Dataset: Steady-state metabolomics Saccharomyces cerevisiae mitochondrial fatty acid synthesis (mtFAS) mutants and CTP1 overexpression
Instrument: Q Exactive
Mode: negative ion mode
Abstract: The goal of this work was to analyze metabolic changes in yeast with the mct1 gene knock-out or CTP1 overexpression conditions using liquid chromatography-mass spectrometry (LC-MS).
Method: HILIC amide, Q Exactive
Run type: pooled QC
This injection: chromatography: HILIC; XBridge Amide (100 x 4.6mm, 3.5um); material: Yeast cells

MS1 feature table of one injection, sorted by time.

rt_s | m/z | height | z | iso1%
89 | 148.063 | 4.5e6 | - | -
89 | 110.073 | 2.8e6 | - | -
89 | 164.066 | 1.5e6 | - | -
89 | 242.116 | 1.4e6 | - | -
89 | 247.074 | 1.1e6 | - | -
89 | 289.095 | 1.1e6 | - | -
89 | 217.109 | 1.1e6 | - | -
89 | 353.200 | 3.6e6 | 1 | 28
89 | 397.226 | 2.4e6 | - | -
89 | 381.232 | 1.9e6 | - | -
89 | 411.242 | 1.4e6 | - | -
89 | 134.047 | 1.1e6 | - | -
89 | 189.090 | 1.1e6 | - | -
89 | 259.095 | 1.0e6 | - | -
89 | 145.041 | 1.0e6 | - | -
89 | 255.136 | 9.9e5 | - | -
90 | 305.127 | 3.2e6 | - | -
90 | 280.131 | 2.6e6 | - | -
90 | 268.131 | 2.4e6 | - | -
90 | 151.099 | 2.3e6 | - | -
90 | 202.110 | 2.2e6 | - | -
90 | 254.116 | 2.1e6 | - | -
90 | 281.115 | 1.9e6 | - | -
90 | 244.120 | 1.7e6 | - | -
90 | 256.095 | 1.5e6 | - | -
90 | 425.258 | 1.4e6 | - | -
90 | 267.136 | 1.2e6 | - | -
90 | 455.268 | 1.1e6 | - | -
90 | 310.142 | 1.0e6 | - | -
90 | 331.143 | 1.0e6 | - | -
90 | 319.106 | 1.0e6 | - | -
90 | 151.071 | 9.7e5 | - | -
90 | 206.047 | 9.6e5 | - | -
90 | 183.012 | 9.6e5 | - | -
90 | 483.300 | 1.1e6 | - | -
90 | 294.147 | 1.1e6 | - | -
90 | 469.284 | 1.0e6 | - | -
90 | 441.252 | 1.1e6 | - | -
90 | 279.127 | 1.0e6 | - | -
91 | 323.168 | 1.3e6 | - | -
91 | 206.068 | 1.0e6 | - | -
91 | 337.184 | 1.0e6 | - | -
91 | 265.095 | 1.1e6 | - | -
91 | 137.072 | 9.9e5 | - | -
91 | 278.080 | 9.5e5 | - | -
91 | 82.041 | 6.7e6 | - | -
91 | 82.030 | 6.3e6 | - | -
91 | 124.056 | 1.2e6 | - | -
91 | 121.005 | 1.0e6 | - | -
91 | 106.005 | 1.0e6 | - | -
92 | 159.031 | 6.9e6 | - | -
92 | 108.021 | 6.2e6 | - | -
92 | 117.021 | 5.9e6 | - | -
92 | 106.045 | 4.9e6 | - | -
92 | 132.021 | 3.7e6 | - | -
92 | 124.016 | 3.6e6 | - | -
92 | 144.021 | 3.2e6 | - | -
92 | 135.031 | 3.2e6 | - | -
92 | 197.058 | 2.5e6 | - | -
92 | 119.045 | 2.4e6 | - | -
92 | 176.058 | 2.3e6 | - | -
92 | 156.032 | 2.0e6 | - | -
92 | 84.029 | 2.0e6 | - | -
92 | 133.016 | 1.9e6 | - | -
92 | 114.010 | 1.7e6 | - | -
92 | 90.013 | 1.6e6 | - | -
92 | 136.015 | 1.6e6 | - | -
92 | 109.005 | 1.4e6 | - | -
92 | 142.016 | 1.4e6 | - | -
92 | 101.000 | 1.4e6 | - | -
92 | 163.026 | 1.3e6 | - | -
92 | 147.040 | 1.2e6 | - | -
92 | 80.002 | 1.1e6 | - | -
92 | 162.042 | 1.0e6 | - | -
92 | 131.013 | 1.0e6 | - | -
92 | 307.143 | 1.4e6 | - | -
92 | 246.100 | 1.3e6 | - | -
92 | 310.142 | 1.2e6 | - | -
92 | 344.138 | 1.1e6 | - | -
92 | 266.080 | 1.1e6 | - | -
92 | 273.111 | 1.1e6 | - | -
92 | 283.111 | 1.0e6 | - | -
92 | 255.136 | 1.0e6 | - | -
92 | 256.120 | 9.6e5 | - | -
93 | 128.026 | 1.1e6 | - | -
93 | 307.158 | 1.3e6 | - | -
94 | 82.041 | 6.6e6 | - | -
94 | 175.099 | 2.0e6 | - | -
94 | 127.052 | 1.3e6 | - | -
94 | 111.057 | 9.7e5 | - | -
94 | 358.153 | 1.1e6 | - | -
94 | 335.137 | 1.1e6 | - | -
94 | 282.147 | 1.1e6 | - | -
94 | 267.136 | 9.7e5 | - | -
94 | 162.087 | 9.7e5 | - | -
94 | 108.040 | 2.1e6 | - | -
95 | 106.046 | 1.9e6 | - | -
95 | 105.034 | 1.2e6 | - | -
95 | 217.109 | 1.0e6 | - | -
95 | 192.089 | 9.5e5 | - | -
95 | 126.031 | 9.4e5 | - | -
96 | 82.030 | 5.9e6 | - | -
96 | 203.058 | 2.8e6 | - | -
96 | 179.058 | 2.2e6 | - | -
96 | 228.101 | 1.5e6 | - | -
96 | 242.116 | 1.2e6 | - | -
96 | 184.071 | 1.2e6 | - | -
96 | 154.062 | 1.1e6 | - | -
96 | 247.074 | 1.1e6 | - | -
96 | 183.043 | 1.1e6 | - | -
96 | 269.079 | 9.6e5 | - | -
97 | 126.905 | 4.4e6 | - | -
97 | 112.986 | 3.4e6 | - | -
97 | 82.030 | 5.4e6 | - | -
97 | 289.110 | 1.1e6 | - | -
97 | 142.016 | 1.1e6 | - | -
97 | 133.016 | 1.7e6 | - | -
97 | 151.071 | 9.9e5 | - | -
98 | 232.084 | 2.2e6 | - | -
98 | 318.122 | 9.8e5 | - | -
98 | 217.073 | 1.9e6 | - | -
98 | 110.036 | 5.4e6 | - | -
98 | 164.047 | 4.2e6 | - | -
98 | 111.020 | 3.2e6 | - | -
98 | 165.078 | 3.0e6 | - | -
98 | 131.041 | 3.0e6 | - | -
98 | 151.063 | 2.3e6 | - | -
98 | 120.061 | 1.9e6 | - | -
98 | 106.037 | 1.2e6 | - | -
98 | 240.108 | 1.0e6 | - | -
99 | 81.046 | 3.4e6 | - | -
99 | 207.089 | 1.1e6 | - | -
99 | 294.147 | 9.7e5 | - | -
99 | 82.030 | 5.5e6 | - | -
99 | 149.036 | 2.0e6 | - | -
99 | 180.032 | 1.1e6 | - | -
99 | 280.095 | 2.3e6 | - | -
99 | 331.142 | 1.4e6 | - | -
99 | 344.137 | 1.4e6 | - | -
99 | 259.095 | 1.2e6 | - | -
99 | 202.062 | 1.1e6 | - | -
99 | 298.142 | 1.0e6 | - | -
99 | 335.137 | 1.0e6 | - | -
99 | 161.036 | 9.7e5 | - | -
100 | 157.016 | 1.1e6 | - | -
100 | 112.986 | 1.7e6 | - | -
100 | 82.030 | 5.7e6 | - | -
100 | 81.046 | 5.1e6 | - | -
100 | 152.047 | 2.5e6 | - | -
100 | 123.068 | 2.4e6 | - | -
101 | 135.971 | 1.3e6 | - | -
101 | 228.053 | 1.2e6 | - | -
101 | 180.042 | 9.4e5 | - | -
102 | 915.600 | 3.4e6 | - | -
102 | 241.996 | 1.1e6 | - | -
102 | 447.134 | 5.1e6 | - | -
102 | 916.603 | 2.3e6 | 1 | 35
102 | 244.084 | 2.1e6 | - | -
102 | 215.058 | 1.7e6 | - | -
102 | 201.042 | 1.6e6 | - | -
102 | 133.057 | 1.3e6 | - | -
102 | 245.116 | 1.2e6 | - | -
102 | 380.219 | 1.2e6 | - | -
102 | 236.069 | 1.1e6 | - | -
102 | 281.127 | 1.1e6 | - | -
102 | 277.120 | 1.1e6 | - | -
102 | 261.089 | 1.1e6 | - | -
103 | 82.041 | 5.8e6 | - | -
104 | 98.036 | 1.2e6 | - | -
104 | 82.030 | 5.4e6 | - | -
104 | 140.047 | 1.4e6 | - | -
104 | 448.138 | 1.1e6 | - | -
104 | 137.055 | 1.1e6 | - | -
104 | 225.053 | 9.8e5 | - | -
104 | 137.047 | 1.5e6 | - | -
104 | 199.007 | 5.9e6 | - | -
104 | 84.951 | 4.4e6 | - | -
104 | 124.992 | 3.5e6 | - | -
105 | 379.216 | 5.5e6 | - | -
105 | 239.060 | 5.0e6 | - | -
105 | 473.283 | 3.6e6 | 1 | 34
105 | 697.291 | 3.0e6 | 1 | 32
105 | 443.247 | 2.7e6 | - | -
105 | 373.045 | 2.3e6 | - | -
105 | 117.929 | 1.4e6 | - | -
105 | 671.268 | 2.4e6 | - | -
105 | 82.030 | 5.4e6 | - | -
105 | 91.013 | 1.1e6 | - | -
106 | 124.015 | 3.7e6 | - | -
106 | 145.016 | 2.7e6 | - | -
106 | 106.005 | 1.5e6 | - | -
106 | 133.016 | 1.5e6 | - | -
106 | 142.016 | 1.5e6 | - | -
106 | 184.027 | 1.0e6 | - | -
106 | 165.041 | 4.8e6 | - | -
106 | 137.025 | 1.6e6 | - | -
106 | 96.964 | 9.8e5 | - | -
107 | 233.155 | 1.9e6 | - | -
107 | 310.142 | 1.0e6 | - | -
107 | 122.073 | 1.8e6 | - | -
107 | 229.121 | 1.2e6 | - | -
107 | 291.197 | 1.1e6 | - | -
107 | 305.127 | 3.0e6 | - | -
107 | 291.111 | 2.8e6 | - | -
107 | 269.115 | 2.7e6 | - | -
107 | 279.111 | 2.4e6 | - | -
107 | 215.069 | 2.1e6 | - | -
107 | 296.127 | 2.0e6 | - | -
107 | 284.126 | 2.0e6 | - | -
107 | 224.058 | 1.8e6 | - | -
107 | 279.100 | 1.6e6 | - | -
107 | 335.137 | 1.5e6 | - | -
107 | 323.137 | 1.5e6 | - | -
107 | 312.121 | 1.4e6 | - | -
107 | 211.099 | 1.3e6 | - | -
107 | 254.080 | 1.3e6 | - | -
107 | 346.153 | 1.3e6 | - | -
107 | 265.095 | 1.2e6 | - | -
107 | 152.083 | 1.1e6 | - | -
107 | 330.122 | 1.1e6 | - | -
107 | 273.111 | 1.1e6 | - | -
107 | 266.079 | 1.1e6 | - | -
107 | 256.121 | 1.1e6 | - | -
107 | 269.079 | 1.1e6 | - | -
107 | 271.131 | 1.1e6 | - | -
107 | 224.069 | 1.0e6 | - | -
107 | 145.041 | 1.0e6 | - | -
107 | 270.100 | 9.9e5 | - | -
107 | 348.133 | 9.9e5 | - | -
107 | 91.022 | 3.7e6 | - | -
108 | 82.041 | 6.5e6 | - | -
108 | 317.127 | 1.9e6 | - | -
108 | 151.099 | 1.8e6 | - | -
108 | 307.143 | 1.6e6 | - | -
108 | 225.078 | 1.4e6 | - | -
108 | 245.116 | 1.2e6 | - | -
108 | 242.116 | 1.2e6 | - | -
108 | 277.144 | 3.5e6 | - | -
108 | 241.121 | 2.8e6 | - | -
108 | 202.110 | 2.5e6 | - | -
108 | 265.121 | 2.5e6 | - | -
108 | 268.132 | 2.5e6 | - | -
108 | 176.094 | 2.4e6 | - | -
108 | 175.099 | 1.8e6 | - | -
108 | 267.111 | 1.7e6 | - | -
108 | 344.137 | 1.6e6 | - | -
108 | 304.132 | 1.4e6 | - | -
108 | 331.142 | 1.3e6 | - | -
108 | 234.079 | 1.3e6 | - | -
108 | 267.136 | 1.1e6 | - | -
108 | 320.137 | 1.0e6 | - | -
108 | 320.127 | 1.0e6 | - | -
108 | 261.089 | 9.9e5 | - | -
108 | 294.147 | 9.8e5 | - | -
109 | 162.079 | 5.6e6 | - | -
109 | 82.030 | 4.2e6 | - | -
109 | 215.105 | 2.7e6 | - | -
109 | 254.116 | 2.7e6 | - | -
109 | 277.095 | 1.3e6 | - | -
109 | 111.057 | 1.2e6 | - | -
109 | 178.074 | 1.2e6 | - | -
109 | 295.106 | 1.2e6 | - | -
109 | 288.100 | 1.0e6 | - | -
109 | 375.248 | 6.9e6 | - | -
109 | 373.045 | 5.5e6 | - | -
109 | 211.134 | 3.4e6 | - | -
109 | 207.139 | 3.2e6 | - | -
109 | 297.047 | 3.1e6 | - | -
109 | 279.233 | 2.9e6 | - | -
109 | 221.155 | 2.8e6 | - | -
109 | 301.166 | 2.7e6 | - | -
109 | 313.217 | 2.6e6 | - | -
109 | 299.026 | 2.5e6 | - | -
109 | 331.228 | 1.9e6 | - | -
109 | 267.233 | 1.5e6 | - | -
109 | 247.170 | 1.2e6 | - | -
109 | 295.228 | 9.4e5 | - | -
109 | 156.032 | 1.7e6 | - | -
109 | 210.042 | 9.7e5 | - | -
109 | 172.027 | 9.5e5 | - | -
110 | 695.452 | 1.4e6 | - | -
110 | 170.036 | 1.0e6 | - | -
110 | 123.020 | 3.2e6 | - | -
110 | 103.018 | 1.5e6 | - | -
110 | 213.053 | 1.2e6 | - | -
110 | 142.016 | 1.2e6 | - | -
110 | 164.058 | 1.1e6 | - | -
110 | 144.032 | 1.0e6 | - | -
110 | 135.945 | 9.9e5 | - | -
110 | 420.250 | 2.7e6 | - | -
110 | 285.207 | 2.6e6 | - | -
110 | 627.153 | 2.4e6 | - | -
110 | 615.354 | 2.2e6 | 1 | 53
110 | 248.080 | 2.1e6 | - | -
110 | 198.042 | 2.0e6 | - | -
110 | 415.307 | 1.9e6 | - | -
110 | 332.138 | 1.7e6 | - | -
110 | 417.251 | 1.6e6 | - | -
110 | 628.469 | 1.6e6 | - | -
110 | 204.053 | 1.6e6 | - | -
110 | 390.240 | 1.4e6 | - | -
110 | 220.084 | 1.4e6 | - | -
110 | 298.106 | 1.4e6 | - | -
110 | 251.069 | 1.3e6 | - | -
110 | 258.099 | 1.3e6 | - | -
110 | 171.103 | 1.3e6 | - | -
110 | 277.120 | 1.2e6 | - | -
110 | 238.093 | 1.1e6 | - | -
110 | 289.095 | 1.0e6 | - | -
110 | 90.013 | 1.6e6 | - | -
110 | 174.050 | 1.1e6 | - | -
110 | 148.016 | 1.1e6 | - | -
111 | 267.196 | 2.0e6 | - | -
111 | 168.032 | 1.1e6 | - | -
111 | 224.028 | 2.0e6 | - | -
111 | 341.270 | 1.6e6 | - | -
111 | 241.217 | 1.6e6 | - | -
111 | 225.025 | 1.5e6 | - | -
111 | 318.255 | 1.4e6 | - | -
111 | 285.110 | 1.2e6 | - | -
111 | 150.031 | 3.4e6 | - | -
111 | 97.005 | 2.5e6 | - | -
111 | 138.031 | 2.3e6 | - | -
111 | 96.009 | 2.2e6 | - | -
111 | 114.020 | 1.6e6 | - | -
111 | 174.031 | 1.6e6 | - | -
111 | 106.005 | 1.4e6 | - | -
111 | 86.025 | 1.1e6 | - | -
111 | 120.033 | 9.5e5 | - | -
111 | 176.066 | 9.4e5 | - | -
111 | 82.041 | 5.8e6 | - | -
111 | 120.044 | 1.5e6 | - | -
111 | 637.408 | 1.1e6 | - | -
112 | 239.060 | 6.6e6 | - | -
112 | 389.291 | 3.7e6 | 1 | 28
112 | 255.224 | 3.3e6 | - | -
112 | 376.251 | 1.2e6 | - | -
112 | 98.036 | 1.2e6 | - | -
112 | 113.000 | 1.1e6 | - | -
112 | 279.124 | 5.1e6 | - | -
112 | 263.165 | 2.2e6 | - | -
112 | 133.066 | 2.0e6 | - | -
112 | 672.138 | 1.5e6 | - | -
112 | 85.030 | 9.7e5 | - | -
113 | 136.892 | 5.4e6 | - | -
113 | 199.007 | 4.8e6 | - | -
113 | 421.272 | 3.2e6 | - | -
113 | 613.338 | 2.8e6 | - | -
113 | 135.971 | 2.6e6 | - | -
113 | 117.929 | 2.6e6 | - | -
113 | 126.905 | 2.3e6 | - | -
113 | 326.147 | 1.9e6 | 2 | 55
113 | 314.216 | 1.1e6 | - | -
113 | 239.202 | 1.1e6 | - | -
113 | 446.192 | 1.8e6 | - | -
113 | 249.150 | 1.6e6 | - | -
113 | 645.119 | 1.4e6 | - | -
113 | 499.364 | 1.7e6 | - | -
114 | 506.203 | 1.5e6 | - | -
114 | 231.175 | 1.1e6 | - | -
114 | 194.906 | 6.7e6 | - | -
114 | 335.152 | 4.5e6 | 2 | 42
114 | 124.992 | 3.5e6 | - | -
114 | 110.958 | 3.4e6 | - | -
114 | 445.186 | 3.3e6 | - | -
114 | 314.242 | 3.0e6 | - | -
114 | 225.186 | 2.6e6 | - | -
114 | 440.208 | 2.3e6 | - | -
114 | 488.193 | 2.0e6 | - | -
114 | 489.213 | 2.0e6 | - | -
114 | 431.301 | 1.8e6 | - | -
114 | 158.061 | 1.4e6 | - | -
114 | 158.912 | 1.3e6 | - | -
114 | 160.912 | 1.3e6 | - | -
114 | 495.214 | 1.2e6 | - | -
114 | 309.171 | 9.4e5 | - | -
114 | 271.228 | 7.0e6 | 1 | 18
114 | 423.152 | 5.0e6 | - | -
114 | 432.288 | 3.5e6 | - | -
114 | 430.195 | 2.7e6 | - | -
114 | 379.216 | 2.5e6 | - | -
114 | 165.056 | 2.3e6 | - | -
114 | 393.241 | 2.1e6 | - | -
114 | 639.404 | 2.0e6 | - | -
114 | 641.405 | 1.8e6 | - | -
114 | 256.084 | 1.7e6 | - | -
114 | 505.208 | 1.6e6 | - | -
114 | 286.185 | 1.5e6 | - | -
114 | 261.016 | 1.4e6 | - | -
114 | 477.167 | 1.4e6 | - | -
114 | 558.284 | 1.4e6 | - | -
114 | 491.192 | 1.3e6 | - | -
114 | 523.218 | 1.3e6 | - | -
114 | 548.214 | 1.1e6 | - | -
114 | 114.936 | 1.0e6 | - | -
114 | 180.042 | 9.9e5 | - | -
114 | 493.244 | 9.9e5 | - | -
114 | 269.079 | 9.6e5 | - | -
115 | 227.028 | 1.2e6 | - | -
115 | 351.218 | 9.9e5 | - | -
